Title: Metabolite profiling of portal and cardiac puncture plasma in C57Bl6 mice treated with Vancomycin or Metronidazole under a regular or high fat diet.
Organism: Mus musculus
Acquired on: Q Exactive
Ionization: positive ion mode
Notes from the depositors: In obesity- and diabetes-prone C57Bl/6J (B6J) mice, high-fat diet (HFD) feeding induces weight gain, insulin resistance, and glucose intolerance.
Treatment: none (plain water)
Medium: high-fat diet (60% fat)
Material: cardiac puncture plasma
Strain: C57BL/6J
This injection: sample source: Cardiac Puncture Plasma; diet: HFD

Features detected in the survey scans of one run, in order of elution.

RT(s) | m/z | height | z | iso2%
311 | 300.199 | 2.3e6 | - | -
311 | 80.020 | 1.4e6 | - | -
312 | 320.094 | 3.9e5 | 1 | -
312 | 166.071 | 3.3e5 | - | -
312 | 544.384 | 4.1e5 | 1 | -
312 | 159.027 | 3.7e5 | - | -
312 | 273.046 | 5.2e5 | - | -
313 | 258.076 | 4.2e5 | 1 | -
313 | 85.039 | 2.2e5 | - | -
313 | 158.026 | 1.2e6 | - | -
313 | 544.886 | 1.9e5 | - | -
314 | 80.020 | 1.2e6 | - | -
314 | 653.458 | 3.9e5 | 2 | -
314 | 280.148 | 4.7e5 | - | -
314 | 103.050 | 2.0e5 | - | -
314 | 81.025 | 3.4e5 | - | -
315 | 515.363 | 2.0e5 | - | -
316 | 130.158 | 1.0e6 | - | -
316 | 260.073 | 1.0e6 | 1 | -
316 | 227.174 | 7.9e5 | 1 | -
316 | 624.437 | 4.0e5 | 2 | -
316 | 238.092 | 3.7e5 | - | -
316 | 505.387 | 2.2e5 | - | -
316 | 74.096 | 2.5e6 | - | -
316 | 130.060 | 4.2e5 | - | -
317 | 80.024 | 2.5e6 | - | -
318 | 595.417 | 3.5e5 | 2 | -
318 | 704.491 | 2.3e5 | 2 | -
318 | 257.111 | 2.1e5 | 1 | -
320 | 550.626 | 1.3e6 | 1 | -
320 | 233.062 | 9.2e5 | 1 | -
320 | 80.020 | 8.0e5 | - | -
320 | 211.043 | 3.0e5 | - | -
320 | 296.043 | 2.6e5 | - | -
320 | 74.096 | 2.5e6 | - | -
320 | 223.987 | 2.5e5 | - | -
320 | 130.060 | 3.8e5 | - | -
320 | 114.091 | 2.3e5 | - | -
320 | 277.087 | 2.2e5 | - | -
321 | 566.898 | 2.0e5 | 2 | -
321 | 522.594 | 2.8e5 | 1 | 13
321 | 216.084 | 7.7e5 | - | -
321 | 675.470 | 2.9e5 | 2 | -
322 | 74.096 | 2.4e6 | - | -
323 | 509.696 | 1.8e5 | 3 | -
323 | 190.049 | 9.1e5 | 1 | -
323 | 306.078 | 5.7e5 | - | -
323 | 566.396 | 2.4e5 | - | -
324 | 527.400 | 2.6e5 | 2 | -
324 | 726.504 | 1.9e5 | 2 | -
324 | 284.097 | 4.4e5 | - | -
324 | 646.450 | 4.0e5 | 2 | -
325 | 196.153 | 2.9e5 | 1 | -
325 | 152.056 | 2.7e5 | - | -
325 | 509.285 | 1.7e5 | 1 | -
325 | 74.096 | 2.5e6 | - | -
325 | 365.175 | 9.1e5 | 1 | 3
325 | 122.096 | 3.9e5 | - | -
325 | 337.271 | 2.8e5 | 1 | -
325 | 537.376 | 2.0e5 | - | -
325 | 81.025 | 1.9e5 | - | -
325 | 617.429 | 3.0e5 | 2 | -
325 | 173.077 | 2.8e5 | - | -
326 | 201.983 | 1.6e6 | 1 | 10
326 | 203.034 | 2.6e5 | - | -
327 | 183.112 | 3.5e5 | 1 | -
327 | 74.096 | 2.6e6 | - | -
327 | 465.166 | 3.0e5 | 1 | -
327 | 260.051 | 2.3e5 | - | -
328 | 205.067 | 2.6e6 | 1 | 1
328 | 708.142 | 1.2e6 | 1 | 18
328 | 155.053 | 7.6e5 | 1 | -
328 | 697.985 | 2.1e5 | 2 | -
328 | 248.062 | 5.8e5 | 1 | -
328 | 181.052 | 5.6e5 | - | -
328 | 451.154 | 1.7e5 | 1 | -
328 | 126.054 | 1.8e5 | - | -
329 | 222.096 | 9.1e5 | 1 | -
329 | 312.128 | 3.0e5 | - | -
329 | 697.483 | 2.4e5 | 1 | -
329 | 226.109 | 2.2e5 | - | -
329 | 798.534 | 1.9e5 | 1 | -
329 | 204.086 | 1.1e6 | - | -
329 | 226.081 | 1.4e6 | - | -
329 | 80.024 | 1.1e6 | 1 | -
329 | 524.371 | 1.7e5 | - | -
330 | 774.536 | 1.5e6 | 1 | -
330 | 86.282 | 2.2e5 | - | -
330 | 772.520 | 2.2e5 | 1 | -
330 | 112.050 | 2.5e5 | - | -
330 | 140.106 | 2.5e5 | - | -
330 | 762.536 | 2.1e5 | - | -
330 | 588.410 | 1.9e5 | 2 | -
331 | 136.061 | 1.6e6 | - | -
331 | 214.084 | 2.8e5 | - | -
331 | 668.965 | 1.9e5 | - | -
331 | 83.168 | 1.9e5 | - | -
332 | 668.463 | 2.4e5 | - | -
332 | 344.225 | 1.8e6 | 1 | -
332 | 790.531 | 9.2e5 | 1 | -
